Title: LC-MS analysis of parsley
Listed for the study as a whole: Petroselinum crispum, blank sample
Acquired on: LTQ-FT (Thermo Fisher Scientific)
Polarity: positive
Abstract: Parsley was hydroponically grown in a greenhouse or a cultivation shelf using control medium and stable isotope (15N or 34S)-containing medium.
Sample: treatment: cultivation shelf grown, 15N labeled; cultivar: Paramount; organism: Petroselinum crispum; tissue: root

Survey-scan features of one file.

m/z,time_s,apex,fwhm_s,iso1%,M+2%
286.0926,777,2.3e4,16,-,-
843.0916,777,1.8e4,28,-,-
562.9495,777,1.7e4,28,-,-
546.5983,777,1.6e4,16,36,-
613.1990,777,1.6e4,20,30,-
613.8356,777,1.6e4,24,-,-
265.1052,777,1.5e4,20,-,-
290.0953,777,1.4e4,12,-,-
750.2000,777,1.4e4,28,-,-
581.5261,777,1.4e4,24,-,-
451.1455,777,1.3e4,18,-,-
526.1443,777,1.3e4,28,-,-
364.0728,777,1.3e4,24,-,-
399.1634,779,6.1e4,20,10,-
307.1027,779,4.8e4,10,13,-
381.0725,779,3.9e4,33,17,9
829.2834,779,3.9e4,18,31,-
271.0816,779,2.2e4,24,-,-
1135.3811,779,2.2e4,16,45,14
343.1185,779,1.8e4,22,-,-
417.1652,779,1.8e4,20,-,-
613.8231,779,1.6e4,29,-,-
581.5178,779,1.5e4,23,-,-
690.5482,779,1.5e4,23,-,-
552.4429,779,1.4e4,31,-,-
649.9285,779,1.4e4,24,-,-
409.1478,781,5.6e4,18,18,-
365.1059,781,3.6e4,22,12,-
523.1888,781,3.0e4,24,17,-
613.8121,781,1.8e4,13,-,-
649.2385,781,1.6e4,18,25,-
581.5090,781,1.6e4,18,-,-
589.2118,781,1.5e4,18,-,-
552.4334,781,1.5e4,13,-,-
690.5372,781,1.3e4,26,-,-
769.2752,781,1.3e4,26,-,-
649.9181,781,1.3e4,17,-,-
325.1080,783,8.0e4,24,16,-
707.2228,783,3.1e4,51,23,-
667.2430,783,3.0e4,19,-,-
